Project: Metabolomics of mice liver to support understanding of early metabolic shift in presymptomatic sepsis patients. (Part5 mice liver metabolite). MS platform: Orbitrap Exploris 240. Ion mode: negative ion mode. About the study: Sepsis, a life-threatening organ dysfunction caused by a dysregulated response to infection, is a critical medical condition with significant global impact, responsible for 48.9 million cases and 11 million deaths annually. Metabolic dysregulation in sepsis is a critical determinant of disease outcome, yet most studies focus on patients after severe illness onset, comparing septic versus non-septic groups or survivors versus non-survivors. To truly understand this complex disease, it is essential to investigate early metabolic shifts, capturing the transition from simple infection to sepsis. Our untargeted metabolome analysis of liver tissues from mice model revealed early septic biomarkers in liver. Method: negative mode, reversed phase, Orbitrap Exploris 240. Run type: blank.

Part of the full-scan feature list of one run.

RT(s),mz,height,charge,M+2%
666,372.900,3.4e4,-,-
666,594.837,3.2e4,-,-
666,344.864,2.6e4,-,-
666,203.074,2.6e4,-,-
667,173.876,3.1e4,-,-
667,306.908,2.8e4,-,-
667,209.919,4.0e4,-,-
667,617.768,3.3e4,-,-
667,778.711,3.2e4,-,-
667,553.876,2.8e4,-,-
667,388.890,2.5e4,-,-
668,522.776,3.3e4,-,-
668,348.839,3.0e4,-,-
668,335.881,2.5e4,-,-
669,210.884,8.9e4,-,-
669,102.934,8.4e4,-,-
669,582.881,3.9e4,-,-
669,318.798,3.5e4,-,-
669,367.877,3.3e4,-,-
669,174.926,6.8e4,-,-
669,450.842,4.2e4,-,-
669,131.935,3.6e4,-,-
669,340.203,3.4e4,-,-
669,673.704,3.3e4,-,-
669,369.877,3.2e4,-,-
669,136.892,3.2e4,-,-
669,204.974,3.0e4,-,-
669,129.933,2.7e4,-,-
669,678.797,2.3e4,-,-
670,236.879,3.3e4,-,-
670,230.905,3.1e4,-,-
670,190.924,3.0e4,-,-
671,384.874,3.6e4,-,-
671,319.890,3.4e4,-,-
671,454.135,3.1e4,-,-
671,130.940,3.0e4,-,-
671,557.813,2.5e4,-,-
671,507.876,4.1e4,-,-
671,641.776,3.7e4,-,-
671,666.841,2.2e4,-,-
672,288.936,4.5e4,-,-
672,266.896,3.9e4,-,-
672,672.780,3.9e4,-,-
672,154.974,3.1e4,-,-
672,324.908,3.0e4,-,-
672,186.853,2.5e4,-,-
673,256.867,3.9e4,-,-
673,101.981,3.8e4,-,-
673,325.907,3.8e4,-,-
673,557.870,3.7e4,-,-
673,598.779,2.9e4,-,-
673,541.823,2.6e4,-,-
673,117.000,3.0e4,-,-
673,591.762,3.0e4,-,-
673,202.929,2.8e4,-,-
674,228.897,3.9e4,-,-
674,297.925,3.7e4,-,-
674,403.850,3.5e4,-,-
674,417.849,3.5e4,-,-
674,184.890,3.3e4,-,-
674,138.899,2.7e4,-,-
674,367.877,3.2e4,-,-
674,134.988,2.5e4,-,-
674,526.183,2.3e4,-,-
675,349.866,4.4e4,-,-
675,171.947,3.9e4,-,-
675,224.909,3.3e4,-,-
675,343.893,3.1e4,-,-
675,187.889,3.0e4,-,-
676,576.862,5.3e4,-,-
676,527.808,3.9e4,-,-
676,308.864,3.3e4,-,-
676,261.881,3.0e4,-,-
676,437.814,3.0e4,-,-
676,451.808,3.8e4,-,-
676,793.690,3.6e4,-,-
676,748.724,3.3e4,-,-
676,324.846,2.7e4,-,-
676,123.911,2.5e4,-,-
677,525.771,5.1e4,-,-
677,251.938,4.6e4,-,-
677,342.854,4.3e4,-,-
677,147.935,3.8e4,-,-
677,236.879,3.2e4,-,-
677,407.879,3.1e4,-,-
677,230.905,2.9e4,-,-
677,126.905,2.4e4,-,-
678,294.880,4.3e4,-,-
678,130.984,3.9e4,-,-
678,679.705,2.8e4,-,-
678,147.939,3.5e4,-,-
678,166.994,3.5e4,-,-
678,557.814,3.3e4,-,-
678,146.943,2.8e4,-,-
678,246.908,2.6e4,-,-
679,462.878,6.4e4,-,-
679,244.884,3.5e4,-,-
679,259.872,3.2e4,-,-
679,342.825,3.2e4,-,-
679,597.789,3.1e4,-,-
679,191.937,2.7e4,-,-
679,189.889,2.6e4,-,-
679,398.887,2.3e4,-,-
679,132.960,2.2e4,-,-
679,159.947,2.1e4,-,-
680,84.991,3.1e4,-,-
680,556.720,2.7e4,-,-
680,128.871,2.7e4,-,-
680,466.796,2.4e4,-,-
680,463.890,4.3e4,-,-
681,102.934,8.3e4,-,-
681,146.884,4.2e4,-,-
681,312.836,3.9e4,-,-
681,385.163,3.8e4,-,-
681,579.812,3.7e4,-,-
681,165.894,3.5e4,-,-
681,225.798,2.7e4,-,-
682,489.826,5.3e4,-,-
682,349.903,3.9e4,-,-
682,221.843,3.1e4,-,-
682,516.823,2.6e4,-,-
682,104.929,5.2e4,-,-
682,339.807,5.0e4,-,-
682,426.829,3.6e4,-,-
682,238.858,3.4e4,-,-
682,199.887,3.3e4,-,-
682,539.826,3.3e4,-,-
683,170.833,3.5e4,-,-
684,288.936,3.9e4,-,-
684,384.874,3.7e4,-,-
684,518.831,3.6e4,-,-
684,790.696,3.6e4,-,-
684,195.855,3.0e4,-,-
684,189.940,3.6e4,-,-
684,174.865,3.0e4,-,-
684,159.008,2.5e4,-,-
685,172.894,3.8e4,-,-
685,526.182,3.3e4,-,-
685,167.923,2.5e4,-,-
686,860.678,3.5e4,-,-
686,209.919,3.4e4,-,-
686,187.098,3.1e4,-,-
686,193.839,2.9e4,-,-
686,816.710,2.4e4,-,-
686,176.949,4.9e4,-,-
686,522.776,4.5e4,-,-
686,365.884,4.5e4,-,-
686,102.957,3.5e4,-,-
686,236.920,3.4e4,-,-
686,100.953,3.3e4,-,-
686,156.895,3.2e4,-,-
686,227.887,3.2e4,-,-
687,327.906,3.9e4,-,-
687,418.846,3.7e4,-,-
687,355.849,3.1e4,-,-
687,562.777,2.6e4,-,-
688,223.951,4.8e4,-,-
688,367.877,3.1e4,-,-
688,305.910,2.6e4,-,-
688,517.780,2.5e4,-,-
688,136.906,4.8e4,-,-
688,561.865,2.8e4,-,-
688,184.890,2.4e4,-,-
689,452.923,3.9e4,-,-
689,464.163,3.9e4,-,-
689,426.829,3.3e4,-,-
689,119.033,3.0e4,-,-
689,314.848,2.8e4,-,-
690,327.831,4.3e4,-,-
690,101.981,3.8e4,-,-
690,186.934,3.5e4,-,-
690,228.897,3.3e4,-,-
690,292.883,3.2e4,-,-
690,417.849,2.6e4,-,-
690,287.939,2.5e4,-,-
690,210.867,5.1e4,-,-
690,594.838,3.5e4,-,-
690,678.795,3.4e4,-,-
690,191.946,3.2e4,-,-
690,100.905,3.2e4,-,-
690,328.891,3.0e4,-,-
690,348.839,2.7e4,-,-
690,130.984,2.5e4,-,-
691,183.856,9.8e4,-,-
691,142.929,5.3e4,-,-
691,500.784,4.7e4,-,-
691,597.790,4.5e4,-,-
691,165.894,4.4e4,-,-
691,306.925,4.0e4,-,-
691,102.942,3.9e4,-,-
691,342.825,3.7e4,-,-
691,135.895,3.5e4,-,-
691,321.872,2.5e4,-,-
691,778.711,2.4e4,-,-
692,527.808,3.1e4,-,-
692,86.947,3.9e4,-,-
692,154.974,3.7e4,-,-
692,248.922,3.2e4,-,-
692,215.862,3.0e4,-,-
692,641.777,2.6e4,-,-
692,460.213,2.3e4,-,-
693,186.853,3.6e4,-,-
693,520.910,3.3e4,-,-
693,414.851,3.2e4,-,-
693,624.804,2.5e4,-,-
694,172.909,5.1e4,-,-
694,260.902,3.4e4,-,-
694,147.935,3.4e4,-,-
694,225.890,3.2e4,-,-
694,208.977,2.6e4,-,-
694,482.811,4.4e4,-,-
694,244.884,3.9e4,-,-
694,128.871,3.5e4,-,-
694,188.888,3.5e4,-,-
694,187.873,3.0e4,-,-
694,75.009,2.8e4,-,-
695,271.228,5.1e4,-,-
695,101.981,3.5e4,-,-
695,748.724,3.4e4,-,-
695,324.908,3.3e4,-,-
695,466.795,2.5e4,-,-
696,233.890,4.5e4,-,-
696,159.887,3.9e4,-,-
696,184.890,3.1e4,-,-
696,224.908,4.4e4,-,-
696,355.849,3.8e4,-,-
696,308.864,3.3e4,-,-
696,556.720,3.2e4,-,-
696,330.899,3.1e4,-,-
696,426.103,3.0e4,-,-
696,318.798,2.8e4,-,-
697,390.873,4.4e4,-,-
697,579.812,3.5e4,-,-
697,404.954,3.0e4,-,-
697,173.876,5.0e4,-,-
698,367.877,4.9e4,-,-
698,166.994,3.3e4,-,-
698,369.878,2.8e4,-,-
699,285.853,4.6e4,-,-
699,178.961,3.9e4,-,-
699,86.947,3.8e4,-,-
699,624.707,3.6e4,-,-
699,225.799,2.9e4,-,-
699,494.815,2.8e4,-,-
699,328.891,2.7e4,-,-
699,644.850,2.7e4,-,-
699,129.933,2.6e4,-,-
699,178.904,2.6e4,-,-
699,343.893,3.5e4,-,-
699,195.855,2.4e4,-,-
700,102.934,8.5e4,-,-
700,339.233,4.5e4,-,-
700,290.890,3.7e4,-,-
701,312.836,3.9e4,-,-
701,325.906,3.8e4,-,-
701,417.849,3.5e4,-,-
701,445.832,2.8e4,-,-
701,189.940,2.6e4,-,-
701,306.908,2.4e4,-,-
701,493.819,2.3e4,-,-
701,201.867,3.9e4,-,-
701,165.894,3.9e4,-,-
701,131.935,3.5e4,-,-
701,284.878,3.3e4,-,-
701,582.881,3.3e4,-,-
701,105.017,2.7e4,-,-
702,778.710,3.9e4,-,-
702,384.874,3.8e4,-,-
702,232.840,3.6e4,-,-
702,231.871,2.9e4,-,-
702,292.883,2.8e4,-,-
703,538.802,3.7e4,-,-
703,130.984,3.1e4,-,-
703,483.792,2.7e4,-,-
703,199.887,4.0e4,-,-
703,654.806,3.9e4,-,-
703,398.887,3.0e4,-,-
703,187.873,2.8e4,-,-
703,143.914,2.5e4,-,-
704,793.690,4.2e4,-,-
704,748.723,3.6e4,-,-
704,117.000,3.5e4,-,-
704,228.897,3.3e4,-,-
704,455.786,3.2e4,-,-
704,525.772,3.0e4,-,-
704,536.211,2.9e4,-,-
704,611.717,2.7e4,-,-
705,670.029,9.2e4,1,60
705,722.792,4.1e4,-,-
705,474.781,3.6e4,-,-
705,84.991,2.7e4,-,-
705,266.896,4.3e4,-,-
705,407.879,3.8e4,-,-
705,342.825,3.4e4,-,-
705,657.717,2.9e4,-,-
705,673.704,2.7e4,-,-
706,464.802,3.9e4,-,-
706,591.762,3.4e4,-,-
706,493.819,2.7e4,-,-
706,260.981,2.6e4,-,-
706,482.811,2.4e4,-,-
707,463.890,3.6e4,-,-
707,535.807,2.8e4,-,-
707,679.704,2.7e4,-,-
707,538.825,2.5e4,-,-
707,168.836,2.5e4,-,-
707,432.182,2.5e4,-,-
707,204.897,2.4e4,-,-
707,579.811,3.7e4,-,-
707,672.780,3.6e4,-,-
707,178.904,2.8e4,-,-
707,218.868,2.6e4,-,-
708,289.895,4.6e4,-,-
708,477.778,3.4e4,-,-
708,154.974,3.3e4,-,-
708,594.838,3.2e4,-,-
708,404.954,3.0e4,-,-
708,250.900,2.8e4,-,-
708,421.843,2.7e4,-,-
708,190.923,2.7e4,-,-
709,294.954,4.7e4,-,-
709,493.855,3.3e4,-,-
709,321.872,3.1e4,-,-
709,426.828,3.1e4,-,-
709,367.877,2.9e4,-,-
709,156.895,3.2e4,-,-
709,522.776,3.2e4,-,-
709,394.817,3.0e4,-,-
709,187.098,2.9e4,-,-
709,402.851,2.8e4,-,-
709,330.827,2.3e4,-,-
710,178.949,3.1e4,-,-
710,189.940,3.0e4,-,-
710,165.894,2.4e4,-,-
711,270.971,4.9e4,-,-
711,511.817,3.8e4,-,-
711,251.915,3.5e4,-,-
711,101.981,3.1e4,-,-
711,318.798,2.5e4,-,-
711,748.725,3.7e4,-,-
711,340.203,3.7e4,-,-
711,325.907,3.7e4,-,-
711,172.893,3.6e4,-,-
711,246.908,3.5e4,-,-
711,203.074,3.5e4,-,-
711,493.819,2.6e4,-,-
711,248.922,2.5e4,-,-
712,102.934,7.9e4,-,-
712,500.785,7.9e4,-,-
712,278.890,4.0e4,-,-
712,284.878,3.2e4,-,-
712,102.942,3.0e4,-,-
713,462.878,6.0e4,-,-
713,260.902,3.6e4,-,-
713,544.818,3.4e4,-,-
713,155.897,3.2e4,-,-
713,327.907,3.0e4,-,-
713,201.867,3.9e4,-,-
713,142.929,3.6e4,-,-
713,306.924,3.4e4,-,-
713,167.923,2.9e4,-,-
713,388.890,2.5e4,-,-
713,441.836,2.5e4,-,-
714,657.717,3.1e4,-,-
714,582.881,3.1e4,-,-
714,290.890,3.1e4,-,-
714,348.839,3.0e4,-,-
715,318.798,3.7e4,-,-
715,159.887,2.9e4,-,-
715,174.961,2.8e4,-,-
715,445.833,2.5e4,-,-
715,561.865,3.9e4,-,-
715,188.888,3.6e4,-,-
715,418.846,3.4e4,-,-
715,312.836,3.3e4,-,-
716,212.921,6.1e4,-,-
716,121.923,5.5e4,-,-
716,181.907,3.9e4,-,-
716,230.905,3.6e4,-,-
716,617.766,2.9e4,-,-
716,292.883,2.7e4,-,-
717,507.876,3.5e4,-,-
717,426.103,2.7e4,-,-
717,404.954,2.7e4,-,-
717,142.944,2.2e4,-,-
717,350.858,6.7e4,-,-
717,199.851,5.3e4,-,-
717,342.825,4.8e4,-,-
717,482.811,4.8e4,-,-
717,527.808,4.7e4,-,-
717,216.871,3.9e4,-,-
717,433.871,3.4e4,-,-
717,173.876,3.0e4,-,-
717,432.182,2.9e4,-,-
717,369.877,2.9e4,-,-
717,665.776,2.4e4,-,-
718,191.946,4.1e4,-,-
718,187.889,3.4e4,-,-
718,141.936,3.4e4,-,-
718,669.749,3.3e4,-,-
